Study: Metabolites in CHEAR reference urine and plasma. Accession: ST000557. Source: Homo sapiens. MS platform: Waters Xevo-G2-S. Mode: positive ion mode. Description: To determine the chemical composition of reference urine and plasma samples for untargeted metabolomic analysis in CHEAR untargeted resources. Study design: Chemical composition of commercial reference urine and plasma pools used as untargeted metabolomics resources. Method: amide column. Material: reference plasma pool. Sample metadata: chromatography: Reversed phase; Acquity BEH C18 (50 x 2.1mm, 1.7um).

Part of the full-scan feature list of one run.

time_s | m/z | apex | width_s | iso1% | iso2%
116 | 305.140 | 9.5e2 | 6 | - | -
116 | 618.430 | 8.0e2 | 9 | - | -
117 | 541.248 | 1.6e3 | 9 | - | -
117 | 548.356 | 1.3e3 | 10 | - | -
117 | 338.204 | 1.0e3 | 8 | - | -
117 | 706.528 | 7.7e2 | 6 | - | -
117 | 146.080 | 7.5e2 | 8 | - | -
117 | 474.103 | 5.9e2 | 8 | - | -
117 | 867.196 | 5.8e2 | 7 | - | -
118 | 310.184 | 1.5e3 | 9 | - | -
118 | 504.298 | 1.0e3 | 9 | - | -
118 | 743.444 | 8.8e2 | 6 | - | -
118 | 532.336 | 7.7e2 | 6 | - | -
118 | 595.383 | 7.7e2 | 6 | - | -
118 | 787.466 | 7.3e2 | 5 | - | -
118 | 514.347 | 6.3e2 | 10 | - | -
118 | 459.015 | 5.8e2 | 5 | - | -
118 | 655.424 | 5.6e2 | 7 | - | -
119 | 393.206 | 1.4e3 | 16 | - | -
119 | 482.269 | 1.3e3 | 5 | - | -
119 | 486.398 | 1.2e3 | 10 | - | -
119 | 425.284 | 1.2e3 | 13 | - | -
119 | 310.220 | 1.1e3 | 10 | - | -
119 | 444.282 | 5.0e2 | 5 | - | -
120 | 486.386 | 1.5e3 | 13 | - | -
120 | 426.215 | 1.4e3 | 7 | - | -
120 | 504.348 | 1.1e3 | 9 | - | -
120 | 869.188 | 8.6e2 | 9 | - | -
120 | 400.259 | 8.2e2 | 5 | - | -
120 | 706.510 | 7.1e2 | 8 | - | -
121 | 530.378 | 1.2e3 | 8 | - | -
121 | 442.344 | 1.0e3 | 4 | - | -
121 | 636.435 | 7.9e2 | 7 | - | -
121 | 280.098 | 6.8e2 | 6 | - | -
122 | 344.209 | 1.3e3 | 10 | - | -
122 | 120.066 | 1.2e3 | 5 | - | -
122 | 590.396 | 1.0e3 | 14 | - | -
122 | 111.092 | 9.8e2 | 5 | - | -
122 | 297.058 | 9.6e2 | 12 | - | -
122 | 723.513 | 9.5e2 | 6 | - | -
122 | 736.541 | 8.8e2 | 7 | - | -
122 | 299.035 | 8.6e2 | 5 | - | -
122 | 477.312 | 7.7e2 | 9 | - | -
122 | 554.421 | 5.3e2 | 10 | - | -
123 | 715.086 | 1.5e3 | 4 | - | -
123 | 854.576 | 1.3e3 | 23 | - | -
123 | 520.352 | 1.3e3 | 9 | - | -
123 | 821.632 | 1.3e3 | 8 | - | -
123 | 714.094 | 1.2e3 | 6 | - | -
123 | 635.433 | 9.1e2 | 9 | - | -
123 | 768.180 | 9.1e2 | 6 | - | -
123 | 314.251 | 7.0e2 | 7 | - | -
124 | 767.132 | 1.5e3 | 11 | - | -
124 | 828.571 | 1.1e3 | 7 | - | -
124 | 480.363 | 7.8e2 | 9 | - | -
124 | 416.067 | 7.2e2 | 10 | - | -
125 | 769.559 | 1.4e3 | 4 | - | -
125 | 419.037 | 1.2e3 | 8 | - | -
125 | 856.570 | 6.4e2 | 4 | - | -
126 | 831.556 | 1.3e3 | 6 | - | -
126 | 745.570 | 1.0e3 | 11 | - | -
127 | 837.599 | 1.5e3 | 8 | - | -
127 | 833.624 | 1.4e3 | 6 | - | -
127 | 793.555 | 1.3e3 | 6 | - | -
127 | 855.670 | 1.2e3 | 7 | - | -
127 | 743.585 | 1.0e3 | 7 | - | -
127 | 105.953 | 9.8e2 | 5 | - | -
127 | 428.271 | 9.6e2 | 8 | - | -
127 | 897.638 | 5.9e2 | 6 | - | -
128 | 742.539 | 1.3e3 | 9 | - | -
128 | 743.571 | 1.1e3 | 8 | - | -
128 | 770.646 | 8.7e2 | 6 | - | -
128 | 832.669 | 7.9e2 | 5 | - | -
129 | 772.628 | 1.1e3 | 8 | - | -
129 | 830.615 | 8.4e2 | 10 | - | -
129 | 862.676 | 7.7e2 | 6 | - | -
130 | 744.544 | 1.4e3 | 10 | - | -
130 | 814.601 | 9.4e2 | 8 | - | -
131 | 789.633 | 1.4e3 | 7 | - | -
131 | 770.541 | 9.0e2 | 9 | - | -
132 | 184.072 | 1.6e3 | 6 | - | -
132 | 823.618 | 1.4e3 | 7 | - | -
132 | 789.600 | 1.2e3 | 6 | - | -
132 | 838.607 | 7.7e2 | 7 | - | -
133 | 773.586 | 1.6e3 | 13 | - | -
133 | 825.631 | 1.5e3 | 8 | - | -
133 | 797.597 | 1.3e3 | 7 | - | -
133 | 846.575 | 1.1e3 | 12 | - | -
133 | 854.625 | 7.9e2 | 13 | - | -
134 | 189.051 | 1.6e3 | 7 | - | -
134 | 814.610 | 1.3e3 | 5 | - | -
134 | 816.569 | 1.1e3 | 9 | - | -
134 | 409.187 | 5.8e2 | 7 | - | -
135 | 116.053 | 1.6e3 | 9 | - | -
135 | 433.292 | 1.3e3 | 8 | - | -
135 | 635.431 | 1.3e3 | 8 | - | -
135 | 476.335 | 9.2e2 | 7 | - | -
136 | 564.354 | 1.6e3 | 9 | - | -
136 | 286.186 | 1.5e3 | 7 | - | -
136 | 372.247 | 1.2e3 | 12 | - | -
